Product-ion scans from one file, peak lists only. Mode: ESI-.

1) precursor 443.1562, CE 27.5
59.013:0.08
61.987:0.13
71.013:0.09
117.034:0.24
119.049:0.24
145.029:1.00
161.024:0.12
163.039:0.31
327.088:0.28
443.156:0.60

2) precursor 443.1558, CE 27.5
59.013:0.10
71.013:0.09
132.021:0.21
134.036:0.23
135.044:0.14
153.018:0.07
160.016:0.96
175.039:1.00
193.050:0.29
443.156:0.81

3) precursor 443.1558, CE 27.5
59.013:0.11
71.013:0.08
101.023:0.07
132.021:0.17
134.036:0.21
160.016:0.80
161.023:0.06
175.039:1.00
193.050:0.25
443.156:0.59

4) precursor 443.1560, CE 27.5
59.013:0.05
71.013:0.05
89.023:0.10
125.023:0.05
148.052:0.02
149.060:1.00
150.063:0.05
233.066:0.05
293.088:0.07

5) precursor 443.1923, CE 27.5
59.013:0.36
71.013:0.28
73.028:0.05
83.013:0.05
85.028:0.10
89.023:0.18
101.023:0.21
113.023:0.10
119.034:0.08
443.192:1.00

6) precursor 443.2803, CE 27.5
125.060:0.04
151.039:0.08
180.042:0.07
217.087:0.03
221.082:0.05
235.097:0.74
236.104:0.22
247.097:0.04
249.114:0.05
443.280:1.00

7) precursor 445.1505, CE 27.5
59.013:0.11
117.034:0.25
119.049:0.42
137.023:0.08
137.060:0.19
145.029:1.00
163.039:0.20
281.067:0.08
307.082:0.15
445.155:0.25

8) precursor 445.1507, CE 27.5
59.013:0.09
71.013:0.06
89.023:0.07
117.034:0.24
119.049:0.12
145.029:1.00
163.039:0.12
300.027:0.06
301.035:0.11
445.150:0.48

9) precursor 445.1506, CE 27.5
59.013:0.10
123.044:0.76
124.048:0.03
153.055:1.00
154.058:0.04

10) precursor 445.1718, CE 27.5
59.013:1.00
71.013:0.57
85.028:0.17
89.023:0.48
101.023:0.33
113.023:0.26
119.034:0.21
161.045:0.20
179.055:0.29
221.066:0.28

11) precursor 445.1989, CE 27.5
59.013:1.00
61.987:0.03
78.958:0.04
96.959:0.02
149.000:0.06
167.071:0.10
205.160:0.04
297.112:0.03
355.168:0.19
385.179:0.11

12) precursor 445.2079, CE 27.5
59.013:0.87
71.013:1.00
85.028:0.33
89.023:0.72
101.023:0.66
113.023:0.31
149.045:0.31
161.045:0.30
313.166:0.41
445.207:0.62

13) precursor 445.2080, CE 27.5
59.013:1.00
71.013:0.17
83.049:0.02
85.028:0.03
89.023:0.30
101.023:0.09
113.023:0.08
119.034:0.12
161.045:0.04
179.055:0.18

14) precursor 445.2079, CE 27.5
59.013:1.00
71.013:0.20
85.028:0.02
89.023:0.36
101.023:0.12
113.023:0.10
119.034:0.12
143.034:0.03
161.045:0.07
179.055:0.18

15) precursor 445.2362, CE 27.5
59.013:0.05
78.958:0.20
110.984:0.14
167.011:0.14
185.021:0.04
277.217:1.00
278.220:0.11
445.236:0.17

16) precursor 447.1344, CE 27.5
59.013:0.06
78.958:0.43
96.968:0.03
149.000:0.21
158.925:0.02
179.011:0.03
300.028:0.03
301.034:0.03
431.104:0.03
447.135:1.00

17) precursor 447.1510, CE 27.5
59.013:0.87
71.013:0.12
89.023:0.07
124.016:0.11
137.024:0.09
139.039:0.24
195.030:0.21
210.053:0.38
225.076:1.00
447.150:0.09

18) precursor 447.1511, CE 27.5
59.012:0.08
71.013:0.04
89.023:0.08
123.044:0.65
125.024:0.04
153.055:1.00
154.058:0.04
233.067:0.05
293.088:0.09
447.151:0.06

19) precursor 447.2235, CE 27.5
59.013:1.00
71.013:0.16
73.028:0.04
85.028:0.07
89.023:0.02
99.008:0.02
101.023:0.10
113.023:0.07
161.045:0.23
387.203:0.10

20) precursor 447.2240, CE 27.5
59.013:1.00
61.987:0.06
71.013:0.12
85.028:0.04
89.023:0.12
101.023:0.08
113.023:0.05
119.034:0.05
161.045:0.05
387.205:0.04

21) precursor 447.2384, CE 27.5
59.013:0.20
117.033:0.17
119.049:0.48
145.029:1.00
163.039:0.37
221.191:0.09
300.028:0.10
301.035:0.09
301.202:0.21
447.239:0.52

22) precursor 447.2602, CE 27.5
59.013:0.46
71.013:0.26
85.028:0.06
89.023:0.30
101.023:0.19
113.023:0.11
119.034:0.16
205.196:1.00
206.199:0.09
447.260:0.18

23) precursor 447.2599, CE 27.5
59.013:0.56
71.013:0.52
73.028:0.13
85.028:0.19
89.023:0.20
101.023:0.41
113.023:0.19
161.045:0.11
300.027:0.09
447.260:1.00

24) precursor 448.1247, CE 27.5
59.013:0.09
61.987:1.00
71.013:0.04
89.023:0.03
123.044:0.06
145.029:0.03
153.055:0.08
272.028:0.03
301.033:0.06
302.039:0.05

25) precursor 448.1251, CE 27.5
59.013:0.09
61.987:1.00
71.013:0.04
75.007:0.03
93.034:0.03
101.023:0.03
191.055:0.12
286.044:0.03
301.032:0.05
302.038:0.03

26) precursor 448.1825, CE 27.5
59.013:0.50
61.987:1.00
71.013:0.04
89.023:0.03
101.023:0.02

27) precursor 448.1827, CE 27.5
59.013:1.00
60.016:0.08
61.987:0.41
71.013:0.06
89.023:0.05
101.023:0.04
113.024:0.02
119.034:0.02
125.023:0.03
161.044:0.03

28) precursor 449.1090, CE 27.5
59.013:0.36
71.013:0.10
107.013:0.15
125.024:0.10
151.003:0.51
152.011:0.27
178.998:0.29
183.102:0.09
269.046:1.00
449.108:0.60

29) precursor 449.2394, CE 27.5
59.013:1.00
71.013:0.05
89.023:0.08
101.023:0.05
113.023:0.03
119.034:0.04
161.045:0.02
389.219:0.04

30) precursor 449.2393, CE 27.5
59.013:1.00
71.013:0.04
101.023:0.03
161.045:0.04
389.218:0.04

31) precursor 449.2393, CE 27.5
59.013:1.00
61.987:0.06
71.013:0.03
101.023:0.03
125.023:0.10
161.045:0.05
259.061:0.09
269.046:0.09
287.056:0.08
389.218:0.04

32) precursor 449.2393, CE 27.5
59.013:0.78
71.013:0.97
73.028:0.30
85.028:0.42
89.023:0.44
101.023:0.90
113.023:0.30
131.034:0.37
317.197:1.00
449.238:0.53

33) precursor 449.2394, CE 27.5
59.013:0.39
71.013:0.58
73.028:0.28
83.013:0.15
85.028:0.32
101.023:0.65
113.023:0.23
161.045:0.24
317.197:1.00
449.239:0.57

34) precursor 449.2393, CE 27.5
59.013:1.00
61.987:0.22
71.013:0.05
101.023:0.04
125.023:0.06
151.003:0.03
161.045:0.04
259.061:0.05
269.045:0.04
287.056:0.06

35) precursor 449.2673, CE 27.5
59.013:0.03
78.958:0.04
110.984:0.04
167.011:0.02
185.021:0.03
281.249:1.00
282.252:0.13
449.267:0.06

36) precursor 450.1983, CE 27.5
59.013:1.00
61.987:0.95
71.013:0.14
89.023:0.11
101.023:0.08
109.029:0.19
123.044:0.08
125.023:0.10
152.011:0.09
153.019:0.17

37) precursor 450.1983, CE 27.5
59.013:1.00
61.987:0.95
71.013:0.14
89.023:0.11
101.023:0.08
109.029:0.19
123.044:0.08
125.023:0.10
152.011:0.09
153.019:0.17

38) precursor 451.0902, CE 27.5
59.012:0.05
75.008:0.10
103.002:0.05
112.987:0.17
145.013:0.09
231.031:0.21
263.058:0.07
289.072:0.06
303.016:0.05
451.090:1.00

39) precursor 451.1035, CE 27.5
109.028:0.22
123.008:0.46
124.016:0.19
138.031:0.15
167.034:0.18
177.019:0.19
189.019:0.44
217.014:0.29
311.077:0.28
341.067:1.00

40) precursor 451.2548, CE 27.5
59.013:0.42
71.013:0.70
73.028:0.38
83.013:0.17
85.028:0.37
101.023:0.75
113.023:0.25
161.045:0.25
319.212:1.00
451.255:0.97

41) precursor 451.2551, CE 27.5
59.013:1.00
71.012:0.21
101.023:0.17
109.028:0.15
123.044:0.19
177.019:0.17
189.019:0.26
217.014:0.18
341.066:0.54
391.234:0.36

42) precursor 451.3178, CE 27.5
59.013:1.00
71.049:0.03
83.049:0.16
96.959:0.03
315.233:0.29
317.248:0.12
345.280:0.06
389.270:0.25
391.297:0.32
392.301:0.06

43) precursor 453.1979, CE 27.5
59.013:1.00
71.013:0.39
89.023:0.38
101.023:0.38
119.034:0.14
119.049:0.16
163.060:0.55
205.071:0.17
289.072:0.41
393.176:0.25

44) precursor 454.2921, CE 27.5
59.013:0.06
61.987:1.00
71.013:0.02
89.023:0.03

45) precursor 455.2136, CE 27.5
59.013:0.97
71.013:0.36
73.028:0.16
85.028:0.21
101.023:0.47
113.023:0.15
131.034:0.40
161.045:0.11
263.150:1.00
395.192:0.47

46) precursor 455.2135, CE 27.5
59.013:0.60
71.013:0.40
73.028:0.20
83.013:0.15
85.028:0.23
101.023:0.54
113.023:0.18
161.045:0.16
249.134:0.82
395.192:1.00

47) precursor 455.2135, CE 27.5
59.013:0.76
71.013:0.44
73.028:0.20
85.028:0.21
101.023:0.50
113.023:0.21
161.024:0.29
161.044:0.13
249.134:0.76
395.192:1.00

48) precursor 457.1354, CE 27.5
59.013:0.89
71.013:0.51
89.023:0.58
119.049:0.65
147.044:0.36
173.060:0.36
203.070:0.45
247.061:0.45
277.072:1.00
457.135:0.61

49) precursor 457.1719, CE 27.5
59.013:0.88
71.013:0.86
89.023:1.00
99.008:0.17
101.023:0.15
125.023:0.48
148.052:0.70
163.076:0.18
233.066:0.34
293.088:0.22

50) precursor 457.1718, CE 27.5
59.013:0.70
71.013:0.69
89.023:1.00
99.008:0.16
101.023:0.14
125.023:0.48
148.052:0.77
163.076:0.30
233.066:0.40
293.089:0.26

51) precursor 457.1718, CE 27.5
59.013:0.11
71.013:0.10
149.023:0.11
149.060:0.16
164.047:0.09
175.003:0.33
190.026:0.82
205.050:0.99
223.061:0.16
457.172:1.00

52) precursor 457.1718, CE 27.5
59.013:1.00
71.013:0.03
89.023:0.02
101.023:0.02
193.087:0.02

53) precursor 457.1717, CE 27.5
59.013:0.19
71.013:0.10
85.028:0.06
132.021:0.22
134.036:0.21
160.016:0.96
175.039:1.00
176.042:0.07
193.050:0.31
457.172:0.84

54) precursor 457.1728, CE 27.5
59.013:0.52
71.013:0.44
85.028:0.24
89.023:0.33
101.023:0.19
175.003:0.40
190.027:0.84
205.050:1.00
223.061:0.16
457.169:0.94

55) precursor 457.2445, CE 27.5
59.013:1.00
61.987:0.02
71.012:0.09
85.028:0.02
89.023:0.11
101.023:0.06
113.023:0.04
119.034:0.05

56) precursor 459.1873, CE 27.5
59.013:0.43
71.013:0.25
101.060:1.00
115.075:0.88
145.029:0.28
161.024:0.51
162.031:0.36
205.050:0.43
233.045:0.54
339.086:0.33

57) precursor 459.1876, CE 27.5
59.013:0.78
71.013:0.78
85.028:0.18
89.023:0.81
101.023:0.45
121.101:0.98
131.034:0.21
149.045:0.31
165.091:1.00
313.166:0.19

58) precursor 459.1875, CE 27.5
59.013:1.00
71.013:0.48
89.023:0.71
99.008:0.16
101.023:0.25
121.101:0.25
125.023:0.21
149.045:0.24
165.091:0.16
293.088:0.13

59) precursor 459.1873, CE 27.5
59.013:1.00
71.013:0.51
89.023:0.73
99.008:0.16
101.023:0.27
121.101:0.27
125.023:0.24
149.045:0.25
165.091:0.15
293.088:0.13

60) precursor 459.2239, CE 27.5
59.013:1.00
71.013:0.37
73.028:0.11
85.028:0.12
89.023:0.21
101.023:0.21
113.023:0.12
161.045:0.16
165.128:0.15
459.224:0.14

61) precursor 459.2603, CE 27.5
59.013:1.00
71.013:0.10
73.028:0.02
85.028:0.03
89.023:0.10
101.023:0.07
113.023:0.04
119.034:0.05
161.045:0.03
399.238:0.06

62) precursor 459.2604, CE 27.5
59.013:1.00
71.013:0.15
73.028:0.04
85.028:0.05
89.023:0.10
101.023:0.10
113.023:0.05
131.034:0.03
149.045:0.04
161.045:0.05

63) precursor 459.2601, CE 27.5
59.013:1.00
71.012:0.05
73.028:0.02
85.028:0.03
101.023:0.05
113.023:0.02
161.045:0.04
399.239:0.11
459.261:0.03

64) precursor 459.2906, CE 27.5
107.049:0.33
163.112:1.00
164.115:0.08
283.170:0.28
284.174:0.03
295.170:0.14
296.173:0.02
459.290:0.80

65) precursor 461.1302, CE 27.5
59.013:0.07
71.013:0.08
73.028:0.03
85.028:0.05
101.023:0.04
108.021:0.49
109.028:0.36
152.011:0.70
153.019:0.17
461.130:1.00

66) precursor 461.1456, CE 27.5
59.013:0.77
71.013:0.32
101.023:0.24
117.034:0.20
123.044:0.55
145.029:1.00
153.055:0.53
307.083:0.41
315.015:0.22
461.144:0.21

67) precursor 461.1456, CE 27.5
117.034:0.21
119.049:0.14
123.044:0.81
145.029:1.00
146.032:0.05
153.055:0.75
163.039:0.12
307.082:0.56
308.086:0.05
461.146:0.05

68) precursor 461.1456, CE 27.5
59.013:0.05
117.034:0.19
119.049:0.12
123.044:0.71
145.029:1.00
153.055:0.79
163.039:0.15
307.082:0.83
308.086:0.08
461.146:0.08

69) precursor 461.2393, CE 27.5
59.013:1.00
71.013:0.69
85.028:0.23
89.023:0.64
101.023:0.48
113.023:0.23
119.034:0.24
163.060:0.31
167.107:0.52
205.071:0.31

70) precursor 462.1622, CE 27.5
59.013:0.08
61.987:1.00
71.013:0.04
137.024:0.07
139.039:0.04
243.029:0.04
255.030:0.04
271.025:0.11
300.027:0.15
301.035:0.07

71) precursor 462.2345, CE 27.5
59.013:0.55
61.987:1.00
71.013:0.75
85.028:0.36
101.023:0.48
113.023:0.29
161.045:0.33
271.025:0.47
300.027:0.81
301.035:0.36

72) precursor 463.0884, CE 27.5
59.013:1.00
71.013:0.81
89.023:0.99
101.023:0.54
131.034:0.44
149.045:0.55
151.003:0.29
271.025:0.37
301.035:0.36
463.088:0.47

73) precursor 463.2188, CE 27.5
59.013:0.87
71.013:1.00
73.028:0.20
85.028:0.28
89.023:0.88
101.023:0.59
113.023:0.24
131.034:0.51
149.045:0.55
191.055:0.19

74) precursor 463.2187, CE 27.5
59.013:0.70
71.013:1.00
89.023:0.85
101.023:0.66
113.023:0.32
131.034:0.31
149.045:0.43
161.045:0.34
221.066:0.31
463.218:0.36

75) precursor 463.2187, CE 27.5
59.013:0.72
71.013:0.61
73.028:0.21
89.023:1.00
99.008:0.31
101.023:0.45
131.034:0.19
149.045:0.57
191.055:0.17
301.035:0.39

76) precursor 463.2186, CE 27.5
59.013:0.22
71.013:0.27
89.023:0.13
101.023:0.19
161.045:0.11
183.138:1.00
271.025:0.19
300.027:0.31
301.034:0.17
463.217:0.66

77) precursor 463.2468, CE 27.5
78.958:0.05
195.139:0.17
255.030:0.09
271.025:0.16
277.217:0.15
295.228:1.00
296.231:0.11
300.027:0.22
301.035:0.14
463.246:0.18

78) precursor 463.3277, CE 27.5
59.013:0.25
71.013:0.70
73.028:0.23
83.013:0.14
85.028:0.39
101.023:0.55
113.023:0.29
161.045:0.30
300.028:0.12
463.328:1.00

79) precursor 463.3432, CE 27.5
123.044:0.07
136.052:0.07
151.076:0.56
152.079:0.03
164.047:0.03
179.071:0.48
300.028:0.05
301.034:0.03
435.348:0.10
463.344:1.00

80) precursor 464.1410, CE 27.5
59.012:0.11
61.987:1.00
71.013:0.14
75.008:0.03
89.023:0.05
101.023:0.02
115.003:0.03
151.003:0.03
374.143:0.05
421.115:0.02

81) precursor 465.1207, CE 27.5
59.013:0.36
71.013:0.26
109.029:0.21
123.044:0.31
137.024:0.21
177.019:0.29
189.019:0.57
217.014:0.42
341.067:1.00
465.121:0.40

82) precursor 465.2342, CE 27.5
59.013:1.00
71.013:0.07
89.023:0.09
101.023:0.04
113.023:0.03
119.034:0.03

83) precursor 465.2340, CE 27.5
59.013:1.00
71.013:0.06
89.023:0.08
101.023:0.04
113.023:0.02
119.034:0.04
179.055:0.02

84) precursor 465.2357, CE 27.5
59.013:1.00
71.013:0.35
85.028:0.14
89.023:0.21
101.023:0.23
113.023:0.15
123.044:0.38
153.055:0.28
177.018:0.12
447.072:0.25

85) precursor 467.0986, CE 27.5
109.028:0.42
125.024:0.36
151.039:0.40
161.024:0.53
177.019:0.52
189.019:0.53
341.067:0.48
357.062:1.00
419.150:0.48
467.097:0.49

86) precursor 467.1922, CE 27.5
57.033:0.23
59.013:0.15
71.013:0.31
85.028:0.39
101.023:0.21
123.008:0.48
124.016:1.00
139.039:0.80
161.045:0.26
183.102:0.55

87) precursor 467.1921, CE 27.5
59.013:0.02
71.012:0.02
85.028:0.03
93.033:0.04
124.016:0.48
139.039:1.00
139.112:0.04
140.042:0.04
183.102:0.13
449.147:0.02

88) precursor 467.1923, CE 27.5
57.033:0.03
59.013:0.03
71.013:0.02
85.028:0.02
93.033:0.02
124.016:0.46
139.039:1.00
140.043:0.05
183.102:0.08

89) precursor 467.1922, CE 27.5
57.033:0.05
59.012:0.07
71.012:0.05
93.033:0.08
123.044:0.04
124.016:0.44
139.039:1.00
145.029:0.16
167.034:0.07
183.102:0.20

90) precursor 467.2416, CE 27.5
59.013:0.31
61.987:1.00
92.054:0.13
135.962:0.12
214.843:0.12
221.017:0.12
342.024:0.12

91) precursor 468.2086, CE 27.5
59.013:0.15
61.987:1.00
137.024:0.03
165.018:0.09
179.034:0.03
180.042:0.07
195.066:0.10
225.077:0.03
289.072:0.09
315.088:0.03

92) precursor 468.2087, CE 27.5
59.012:0.05
61.987:1.00
71.012:0.04
89.023:0.02
138.019:0.04
191.055:0.02

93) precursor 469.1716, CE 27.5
61.987:0.20
135.044:0.08
137.023:0.18
165.018:0.97
179.034:0.19
180.042:0.46
195.066:1.00
225.077:0.32
289.072:0.19
421.151:0.15

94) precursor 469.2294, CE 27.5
59.013:0.59
71.013:0.34
73.028:0.17
83.013:0.14
85.028:0.20
101.023:0.44
123.044:0.14
263.150:0.88
289.072:0.19
409.208:1.00

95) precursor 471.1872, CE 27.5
59.013:0.09
71.013:0.08
101.023:0.07
113.023:0.05
148.052:1.00
149.055:0.05
161.045:0.05
163.076:0.86
164.079:0.05
471.187:0.07

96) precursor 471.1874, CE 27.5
59.013:0.18
71.013:0.28
101.023:0.18
113.023:0.13
119.049:0.32
145.029:0.18
148.052:1.00
161.045:0.21
163.039:0.27
163.076:0.76

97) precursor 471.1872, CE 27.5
59.013:0.43
61.987:0.09
71.013:0.19
101.023:0.14
113.023:0.11
125.023:0.08
148.052:1.00
161.045:0.09
163.076:1.00
471.187:0.10

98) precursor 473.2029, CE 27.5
59.013:0.65
71.013:0.26
101.023:0.26
161.096:0.26
161.133:0.15
187.112:0.31
189.091:0.19
205.123:0.18
223.082:0.17
473.202:1.00

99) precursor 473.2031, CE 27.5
59.013:1.00
71.013:0.36
101.023:0.31
161.096:0.34
161.133:0.20
187.112:0.43
189.091:0.25
205.123:0.22
223.082:0.22
473.203:0.88

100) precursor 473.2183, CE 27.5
59.013:1.00

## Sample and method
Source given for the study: Cinnamomum camphora
Acquired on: Q Exactive
Study: Reference metabolome of Cinnamomum camphora, several tissues, redundant spectra removed
